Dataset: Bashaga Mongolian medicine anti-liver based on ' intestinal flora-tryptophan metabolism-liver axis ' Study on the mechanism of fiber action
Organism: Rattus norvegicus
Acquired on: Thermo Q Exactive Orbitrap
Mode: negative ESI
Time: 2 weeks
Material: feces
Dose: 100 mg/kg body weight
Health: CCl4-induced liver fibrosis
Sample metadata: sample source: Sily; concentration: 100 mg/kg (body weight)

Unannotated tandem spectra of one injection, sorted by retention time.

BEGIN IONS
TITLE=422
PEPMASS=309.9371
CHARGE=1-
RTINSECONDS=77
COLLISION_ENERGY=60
53.9051 2
61.9869 100
63.9911 4
88.0672 3
102.9873 6
END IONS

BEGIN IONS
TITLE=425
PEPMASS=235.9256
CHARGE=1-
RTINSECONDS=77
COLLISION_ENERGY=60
58.9574 20
84.0877 13
86.0250 13
87.9236 100
92.9584 15
97.0847 16
212.0357 15
END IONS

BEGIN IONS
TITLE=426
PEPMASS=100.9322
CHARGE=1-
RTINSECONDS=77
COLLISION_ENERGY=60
55.7936 73
90.8704 100
END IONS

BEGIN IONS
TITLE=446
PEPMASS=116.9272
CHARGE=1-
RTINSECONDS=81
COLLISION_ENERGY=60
99.9243 100
100.9245 8
116.9271 16
END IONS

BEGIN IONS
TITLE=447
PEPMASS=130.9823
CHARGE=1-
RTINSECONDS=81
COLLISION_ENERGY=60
53.9196 4
53.9941 3
61.9868 100
74.9923 72
75.9929 8
102.9872 9
END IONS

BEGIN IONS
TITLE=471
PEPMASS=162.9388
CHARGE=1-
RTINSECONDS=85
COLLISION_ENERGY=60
61.9869 100
87.9237 3
92.3420 3
END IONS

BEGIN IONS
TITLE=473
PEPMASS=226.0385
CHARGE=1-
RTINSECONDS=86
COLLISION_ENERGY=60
61.9868 4
68.0928 3
79.9556 13
80.9637 100
102.9874 14
195.8701 3
201.2565 4
END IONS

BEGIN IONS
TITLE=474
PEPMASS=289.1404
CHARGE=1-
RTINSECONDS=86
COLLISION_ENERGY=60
61.9869 66
76.2224 48
86.3677 52
92.3415 100
118.5392 49
145.3085 46
163.7661 50
173.2791 53
224.4173 58
END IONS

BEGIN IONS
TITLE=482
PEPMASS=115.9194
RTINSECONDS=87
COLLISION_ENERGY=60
97.9299 3
99.9243 100
END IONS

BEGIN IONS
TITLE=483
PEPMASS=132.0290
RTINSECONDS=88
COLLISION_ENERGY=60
59.0658 6
71.0123 48
88.0388 100
108.0556 6
END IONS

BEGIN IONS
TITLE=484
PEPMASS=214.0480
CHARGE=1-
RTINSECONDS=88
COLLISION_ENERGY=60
61.9869 57
65.0613 2
78.9576 100
93.9411 3
117.0034 3
118.1469 3
122.8928 73
144.0079 14
185.2160 3
END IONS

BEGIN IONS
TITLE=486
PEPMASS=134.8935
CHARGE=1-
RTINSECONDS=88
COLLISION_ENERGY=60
61.9868 100
76.9371 23
99.9247 25
END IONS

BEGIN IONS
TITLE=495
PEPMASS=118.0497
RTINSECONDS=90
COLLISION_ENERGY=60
59.0122 10
74.0233 17
99.9243 43
100.9245 100
101.9226 25
END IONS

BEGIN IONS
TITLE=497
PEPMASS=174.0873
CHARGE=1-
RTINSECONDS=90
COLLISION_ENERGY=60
57.3333 14
64.5064 15
80.2781 16
92.3426 32
114.1033 21
131.0812 100
152.2516 17
157.8914 17
END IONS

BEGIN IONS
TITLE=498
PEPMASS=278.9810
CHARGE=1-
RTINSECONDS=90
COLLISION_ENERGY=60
58.4134 61
63.7930 59
79.9558 100
92.3445 96
96.9407 64
106.2263 78
151.2277 64
176.5117 74
END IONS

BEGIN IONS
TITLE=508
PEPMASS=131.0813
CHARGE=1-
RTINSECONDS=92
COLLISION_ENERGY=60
71.0122 47
88.0388 100
90.9677 51
102.0896 45
120.9591 56
131.0809 77
END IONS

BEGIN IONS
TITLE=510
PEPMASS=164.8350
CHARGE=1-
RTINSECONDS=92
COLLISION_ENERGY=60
52.9441 38
61.9868 98
79.9557 52
104.8470 44
108.9357 48
119.9849 44
164.8357 100
END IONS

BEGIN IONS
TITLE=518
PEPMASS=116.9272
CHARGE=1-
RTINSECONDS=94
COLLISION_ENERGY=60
99.9243 100
100.9244 9
116.9272 14
END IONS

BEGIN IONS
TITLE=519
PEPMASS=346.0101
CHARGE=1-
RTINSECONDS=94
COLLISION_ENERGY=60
55.0474 69
79.9555 100
110.1063 90
155.8822 100
162.8500 85
317.0995 92
END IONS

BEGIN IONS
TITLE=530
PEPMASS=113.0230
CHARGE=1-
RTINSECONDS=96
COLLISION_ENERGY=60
55.0173 67
56.0606 59
97.9300 100
109.9029 60
END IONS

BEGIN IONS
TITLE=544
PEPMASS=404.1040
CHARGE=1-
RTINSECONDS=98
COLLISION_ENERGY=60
61.9869 100
80.0995 4
92.3411 6
112.6387 4
166.4284 4
225.7874 5
END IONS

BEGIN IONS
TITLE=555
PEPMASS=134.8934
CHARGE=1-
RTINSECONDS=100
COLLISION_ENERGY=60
58.6105 43
69.2096 48
76.2567 40
92.3392 91
92.3451 100
95.2452 48
102.4002 47
119.5580 43
121.2550 42
122.4805 51
END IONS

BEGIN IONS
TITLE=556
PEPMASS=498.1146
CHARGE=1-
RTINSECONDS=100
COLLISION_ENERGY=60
54.0688 67
65.0130 95
104.0947 73
121.1253 84
134.0459 100
394.1909 88
440.3271 96
END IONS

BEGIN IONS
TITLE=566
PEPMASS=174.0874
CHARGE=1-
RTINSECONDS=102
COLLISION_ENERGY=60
68.9375 15
79.9560 36
88.9558 15
90.9701 32
99.9243 31
118.9647 100
121.1290 18
131.0813 80
END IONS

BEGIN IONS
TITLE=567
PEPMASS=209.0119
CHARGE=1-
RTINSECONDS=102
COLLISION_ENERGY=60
53.9385 4
61.9869 67
79.9558 56
80.9636 100
86.9031 6
103.9189 6
121.1462 5
END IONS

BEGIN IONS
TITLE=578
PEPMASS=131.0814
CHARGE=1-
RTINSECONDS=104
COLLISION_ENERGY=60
57.5402 79
64.2388 82
75.4910 68
75.7781 83
78.6536 100
83.7016 73
114.7692 95
END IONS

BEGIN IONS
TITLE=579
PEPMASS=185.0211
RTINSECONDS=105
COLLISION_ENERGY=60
78.9575 100
110.9838 7
END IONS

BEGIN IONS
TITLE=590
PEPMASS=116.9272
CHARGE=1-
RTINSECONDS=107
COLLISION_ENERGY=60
99.9243 100
100.9245 9
116.9271 15
END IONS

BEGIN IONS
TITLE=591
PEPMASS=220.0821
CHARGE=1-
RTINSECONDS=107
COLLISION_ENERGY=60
59.0122 29
79.9557 53
80.9636 100
112.0500 10
207.1233 8
END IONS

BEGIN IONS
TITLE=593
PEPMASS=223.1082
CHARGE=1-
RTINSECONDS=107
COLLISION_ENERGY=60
61.9867 10
66.0333 5
79.9559 23
80.9635 13
94.0284 100
95.0318 4
101.0266 2
129.9577 3
END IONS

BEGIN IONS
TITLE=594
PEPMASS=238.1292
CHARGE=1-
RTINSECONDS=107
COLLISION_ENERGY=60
66.0148 12
79.9559 100
80.9636 67
104.9539 15
107.0036 16
189.9029 12
END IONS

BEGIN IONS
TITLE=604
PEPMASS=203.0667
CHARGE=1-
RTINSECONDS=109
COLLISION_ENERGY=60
57.1689 15
64.1737 17
77.2247 17
79.9559 100
90.0819 17
92.3416 28
196.6607 18
END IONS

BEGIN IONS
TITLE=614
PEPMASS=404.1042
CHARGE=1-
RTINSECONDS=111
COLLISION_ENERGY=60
53.0532 4
61.9869 100
67.9786 4
76.0505 4
174.1414 4
176.1339 4
284.9692 4
300.9669 4
END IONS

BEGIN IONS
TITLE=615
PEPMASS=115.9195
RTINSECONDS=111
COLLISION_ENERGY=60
97.9298 2
99.9243 100
END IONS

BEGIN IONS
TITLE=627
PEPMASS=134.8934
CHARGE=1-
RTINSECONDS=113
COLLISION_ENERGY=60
57.2432 81
109.7978 100
END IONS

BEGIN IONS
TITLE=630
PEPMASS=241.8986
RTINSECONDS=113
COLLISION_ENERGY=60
61.9869 19
103.9188 100
END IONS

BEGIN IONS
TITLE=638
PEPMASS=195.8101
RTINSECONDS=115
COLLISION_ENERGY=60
61.9869 19
103.9187 100
END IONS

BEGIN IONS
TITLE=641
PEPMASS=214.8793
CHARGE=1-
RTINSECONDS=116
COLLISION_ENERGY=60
61.9869 94
103.9189 8
122.8928 100
144.0080 5
END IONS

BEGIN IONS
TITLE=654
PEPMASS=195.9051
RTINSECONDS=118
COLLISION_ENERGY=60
61.9869 21
103.9188 100
END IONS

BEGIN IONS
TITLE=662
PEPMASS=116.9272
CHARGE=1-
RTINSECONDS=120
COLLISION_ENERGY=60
99.9243 100
100.9244 9
116.9271 15
END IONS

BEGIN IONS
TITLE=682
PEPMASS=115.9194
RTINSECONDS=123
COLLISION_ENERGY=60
97.9299 3
99.9243 100
END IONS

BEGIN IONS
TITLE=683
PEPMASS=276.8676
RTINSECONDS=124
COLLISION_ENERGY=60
89.4143 55
92.3421 100
129.5878 55
142.7370 52
164.7812 50
168.5522 57
179.7497 53
185.8522 56
185.9274 62
216.5380 57
END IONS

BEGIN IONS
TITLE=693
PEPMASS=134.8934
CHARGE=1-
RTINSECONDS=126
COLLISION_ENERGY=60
52.7017 66
52.7430 69
59.6652 75
61.2116 83
62.6905 78
73.8334 100
92.4194 90
111.1577 93
END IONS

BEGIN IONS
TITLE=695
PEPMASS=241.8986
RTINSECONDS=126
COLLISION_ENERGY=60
61.9869 19
103.9188 100
END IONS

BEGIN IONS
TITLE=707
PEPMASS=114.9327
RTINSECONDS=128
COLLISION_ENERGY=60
64.8856 9
97.9297 100
99.9243 69
114.9326 26
END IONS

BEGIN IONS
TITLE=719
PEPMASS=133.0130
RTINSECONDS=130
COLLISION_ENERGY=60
56.6373 20
57.2186 20
70.4640 22
71.0123 100
86.5838 26
92.3410 32
END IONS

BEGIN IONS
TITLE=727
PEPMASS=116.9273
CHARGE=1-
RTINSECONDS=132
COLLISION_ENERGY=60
99.9243 100
100.9244 10
116.9271 15
END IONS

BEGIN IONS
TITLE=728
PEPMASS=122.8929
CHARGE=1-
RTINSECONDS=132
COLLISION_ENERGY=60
58.3411 39
61.1737 34
67.3139 35
71.9657 35
75.5246 41
78.4526 50
87.9236 100
107.4917 51
END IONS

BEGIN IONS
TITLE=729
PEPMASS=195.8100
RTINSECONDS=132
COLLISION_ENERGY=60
61.9869 19
103.9188 100
END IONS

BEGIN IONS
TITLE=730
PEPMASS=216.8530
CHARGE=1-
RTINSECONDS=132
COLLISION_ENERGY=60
61.9869 92
91.9572 3
99.9242 32
100.9248 3
116.0771 3
124.1508 3
124.8898 100
END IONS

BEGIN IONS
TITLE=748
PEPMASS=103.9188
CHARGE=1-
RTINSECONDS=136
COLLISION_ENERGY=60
56.8926 4
87.9239 69
98.0928 5
103.9189 100
END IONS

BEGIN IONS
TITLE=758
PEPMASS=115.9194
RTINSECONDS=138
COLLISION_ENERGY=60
97.9301 2
99.9243 100
115.9193 2
END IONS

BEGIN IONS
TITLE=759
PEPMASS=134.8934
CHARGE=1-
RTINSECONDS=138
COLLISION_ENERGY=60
51.5893 48
54.3268 53
64.5155 60
78.5665 61
88.7861 67
92.3420 100
93.0433 66
119.9350 59
END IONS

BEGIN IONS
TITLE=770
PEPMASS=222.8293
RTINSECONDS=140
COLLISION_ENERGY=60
52.8956 14
61.9868 100
77.9021 17
80.9637 21
85.9282 26
102.9312 81
120.0574 16
219.8345 18
END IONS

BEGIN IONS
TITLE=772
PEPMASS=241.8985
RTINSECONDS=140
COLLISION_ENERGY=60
61.9869 20
103.9188 100
END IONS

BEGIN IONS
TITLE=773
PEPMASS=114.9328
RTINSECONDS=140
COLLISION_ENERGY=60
97.1292 13
97.9297 81
99.9243 100
114.9322 15
END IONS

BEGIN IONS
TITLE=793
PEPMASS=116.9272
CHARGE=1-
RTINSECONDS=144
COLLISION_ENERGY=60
99.9244 100
100.9244 9
116.9272 14
END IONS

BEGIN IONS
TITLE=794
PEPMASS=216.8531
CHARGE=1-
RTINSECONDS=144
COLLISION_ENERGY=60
61.9869 100
86.1143 3
87.9238 4
99.9242 47
100.9246 3
116.9272 5
124.8898 94
END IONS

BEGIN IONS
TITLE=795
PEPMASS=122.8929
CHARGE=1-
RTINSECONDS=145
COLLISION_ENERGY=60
53.3010 31
69.5915 32
80.6216 42
87.9238 100
92.3412 42
109.7519 45
117.5354 48
END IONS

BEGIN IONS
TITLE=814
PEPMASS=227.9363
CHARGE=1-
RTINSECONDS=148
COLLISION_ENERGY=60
64.3099 51
79.2479 55
92.3408 100
121.0538 68
125.7552 64
149.6558 59
END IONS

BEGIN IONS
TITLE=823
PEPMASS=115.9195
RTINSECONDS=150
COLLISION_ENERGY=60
97.9298 2
99.9243 100
115.9193 2
END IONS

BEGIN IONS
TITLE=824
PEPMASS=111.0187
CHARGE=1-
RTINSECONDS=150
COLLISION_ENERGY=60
63.5133 31
64.7717 36
65.7703 32
65.8052 36
70.7068 39
76.7923 45
93.4628 44
105.6519 43
111.0182 100
END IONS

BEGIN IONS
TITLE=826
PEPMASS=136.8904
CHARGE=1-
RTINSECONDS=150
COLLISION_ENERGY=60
59.9639 53
92.3426 100
92.9184 78
93.0332 99
132.7165 64
END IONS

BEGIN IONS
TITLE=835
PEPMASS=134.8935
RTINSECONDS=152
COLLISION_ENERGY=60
87.1064 12
92.0241 24
107.0349 100
END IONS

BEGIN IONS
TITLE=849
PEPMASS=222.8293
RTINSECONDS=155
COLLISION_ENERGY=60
56.9930 16
61.9867 100
85.9284 34
94.8685 19
102.9314 94
END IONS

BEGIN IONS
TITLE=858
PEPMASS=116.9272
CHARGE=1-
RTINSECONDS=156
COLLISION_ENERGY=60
99.9244 100
100.9245 10
116.9271 14
END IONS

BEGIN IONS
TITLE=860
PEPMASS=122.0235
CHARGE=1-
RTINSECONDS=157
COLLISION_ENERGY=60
50.9395 67
53.0236 66
63.0702 81
66.0499 73
91.9192 75
95.0121 100
END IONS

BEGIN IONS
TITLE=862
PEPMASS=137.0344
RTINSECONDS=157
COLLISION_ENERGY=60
60.0157 5
66.0334 31
68.8873 5
69.0965 4
92.9185 8
93.0332 20
93.0443 100
94.0474 5
END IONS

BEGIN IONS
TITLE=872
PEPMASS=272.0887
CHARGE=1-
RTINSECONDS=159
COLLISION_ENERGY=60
54.3233 94
65.1291 76
72.9442 86
107.8836 99
108.0794 100
END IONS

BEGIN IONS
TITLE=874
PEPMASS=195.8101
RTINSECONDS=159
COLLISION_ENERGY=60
61.9869 20
103.9188 100
END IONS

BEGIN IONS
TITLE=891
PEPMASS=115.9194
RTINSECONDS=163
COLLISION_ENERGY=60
97.9298 2
99.9243 100
115.9195 3
END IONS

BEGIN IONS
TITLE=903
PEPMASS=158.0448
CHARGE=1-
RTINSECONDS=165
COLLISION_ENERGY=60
74.0230 6
82.0283 87
96.0441 100
97.0472 9
99.9233 7
128.0338 9
141.8902 8
END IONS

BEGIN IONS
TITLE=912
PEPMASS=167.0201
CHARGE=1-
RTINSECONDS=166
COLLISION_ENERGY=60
69.0079 39
79.9558 100
80.9636 23
96.0188 21
108.0442 7
124.0140 8
END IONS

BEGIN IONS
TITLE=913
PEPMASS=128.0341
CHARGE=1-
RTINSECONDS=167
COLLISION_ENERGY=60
67.4259 76
82.0286 73
83.6706 69
83.7523 79
90.1961 67
91.1685 69
114.3459 70
115.1303 69
128.0341 100
END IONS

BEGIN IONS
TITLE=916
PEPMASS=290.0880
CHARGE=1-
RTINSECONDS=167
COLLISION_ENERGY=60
79.9557 48
80.9637 100
128.0338 9
130.0659 6
279.0166 7
END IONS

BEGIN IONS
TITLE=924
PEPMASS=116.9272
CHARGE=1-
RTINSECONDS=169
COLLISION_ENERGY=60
99.9243 100
100.9245 10
116.9272 15
END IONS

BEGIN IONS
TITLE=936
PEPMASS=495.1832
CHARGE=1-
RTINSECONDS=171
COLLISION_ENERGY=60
59.0123 68
61.9868 100
79.9559 16
89.0223 13
106.8682 13
237.1250 13
450.1734 18
END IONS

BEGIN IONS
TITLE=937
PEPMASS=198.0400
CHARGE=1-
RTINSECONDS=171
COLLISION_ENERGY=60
61.9867 25
64.0611 21
65.0018 100
79.9557 24
94.0285 54
104.9518 24
109.0156 34
124.0383 23
166.8953 24
191.1307 30
END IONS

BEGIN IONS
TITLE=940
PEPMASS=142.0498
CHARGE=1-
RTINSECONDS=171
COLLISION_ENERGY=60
57.1432 77
58.0283 100
61.1332 80
71.3229 97
71.9368 72
86.8486 81
91.3983 89
96.1605 94
127.3824 83
END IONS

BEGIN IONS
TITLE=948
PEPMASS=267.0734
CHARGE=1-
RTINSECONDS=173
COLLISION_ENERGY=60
59.0125 12
79.9559 94
80.9636 67
108.0190 100
108.0438 15
150.0171 11
151.0251 23
END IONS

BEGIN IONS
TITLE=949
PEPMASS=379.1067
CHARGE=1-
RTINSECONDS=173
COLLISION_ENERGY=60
61.9868 7
76.9687 15
79.9559 100
80.9636 9
87.9242 3
128.0500 3
152.9603 3
END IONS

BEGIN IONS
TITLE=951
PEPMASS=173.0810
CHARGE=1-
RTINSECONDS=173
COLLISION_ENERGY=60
57.0330 100
60.9632 18
71.0124 28
99.9243 24
END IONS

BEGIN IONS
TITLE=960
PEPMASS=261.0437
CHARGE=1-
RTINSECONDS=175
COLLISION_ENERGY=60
79.9559 100
80.9638 39
183.2320 3
231.1924 4
236.9886 4
END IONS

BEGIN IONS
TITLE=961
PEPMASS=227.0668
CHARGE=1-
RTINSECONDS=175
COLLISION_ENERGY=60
79.9558 98
96.9588 100
179.9062 98
205.8439 87
END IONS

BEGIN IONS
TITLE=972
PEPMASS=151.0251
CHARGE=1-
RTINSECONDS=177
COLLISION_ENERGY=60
52.0378 5
65.9971 26
108.0191 100
151.0247 8
END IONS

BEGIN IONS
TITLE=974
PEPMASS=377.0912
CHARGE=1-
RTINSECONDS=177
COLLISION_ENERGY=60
61.9868 4
79.9557 20
80.9637 100
321.3630 3
END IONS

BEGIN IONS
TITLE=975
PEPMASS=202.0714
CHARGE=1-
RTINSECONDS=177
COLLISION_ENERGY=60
59.0124 22
72.0439 22
73.0278 30
79.9556 100
80.9637 23
98.0235 26
102.0543 39
END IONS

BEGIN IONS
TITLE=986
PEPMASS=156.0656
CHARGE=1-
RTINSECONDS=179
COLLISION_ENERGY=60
56.6038 81
66.1651 88
72.7696 93
98.6758 100
END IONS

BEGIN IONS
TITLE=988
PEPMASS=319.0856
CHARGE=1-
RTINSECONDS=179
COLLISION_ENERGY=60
61.9868 9
79.9558 45
80.9636 100
123.0496 4
END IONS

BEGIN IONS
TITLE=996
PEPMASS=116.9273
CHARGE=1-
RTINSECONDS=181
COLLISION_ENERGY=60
99.9244 100
100.9245 9
116.9272 16
END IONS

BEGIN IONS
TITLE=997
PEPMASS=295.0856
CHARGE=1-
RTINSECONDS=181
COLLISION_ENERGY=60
56.1547 5
58.8440 4
65.2192 5
68.9855 4
76.5068 4
79.9558 100
80.9637 32
92.3421 7
END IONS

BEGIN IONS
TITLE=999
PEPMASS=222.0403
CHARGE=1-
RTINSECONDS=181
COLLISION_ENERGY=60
79.9558 18
80.9635 7
91.0174 100
104.0491 16
107.0362 19
108.0440 23
131.0362 28
132.0441 28
160.0393 47
161.0423 4
END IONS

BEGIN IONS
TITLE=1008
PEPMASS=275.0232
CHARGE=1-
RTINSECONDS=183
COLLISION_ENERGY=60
59.0122 5
79.9559 52
80.9637 100
106.0061 3
132.1070 3
END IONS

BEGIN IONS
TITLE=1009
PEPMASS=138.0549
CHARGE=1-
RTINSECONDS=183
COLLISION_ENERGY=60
62.8754 42
64.3151 39
65.5647 38
92.3416 54
94.0285 100
104.7263 50
END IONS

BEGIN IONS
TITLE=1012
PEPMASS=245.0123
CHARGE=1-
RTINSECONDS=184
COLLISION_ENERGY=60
61.9869 4
79.9559 100
80.9636 3
188.9227 2
204.8165 2
END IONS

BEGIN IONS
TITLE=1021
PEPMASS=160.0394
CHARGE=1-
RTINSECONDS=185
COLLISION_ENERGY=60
57.9428 8
61.9868 100
91.0650 8
104.0490 9
131.0364 53
160.0389 36
END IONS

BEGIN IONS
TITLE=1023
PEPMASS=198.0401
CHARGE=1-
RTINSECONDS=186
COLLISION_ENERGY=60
61.9868 6
73.9362 3
81.0204 17
82.0283 100
96.9587 5
103.9184 3
154.8562 3
END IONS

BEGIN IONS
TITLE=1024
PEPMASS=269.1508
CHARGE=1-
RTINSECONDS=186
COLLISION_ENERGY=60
57.0551 13
64.0510 13
79.9558 100
92.9711 17
96.9593 19
END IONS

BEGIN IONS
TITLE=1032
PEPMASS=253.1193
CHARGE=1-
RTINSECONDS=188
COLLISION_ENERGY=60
66.0334 25
79.9557 100
80.9635 24
94.0282 23
96.9584 37
98.0269 15
155.8995 16
END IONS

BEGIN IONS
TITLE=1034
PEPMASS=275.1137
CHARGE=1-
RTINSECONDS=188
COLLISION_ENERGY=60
67.9796 11
76.0377 8
79.9561 79
80.9637 100
83.0487 9
103.9194 10
155.0106 11
191.8439 10
END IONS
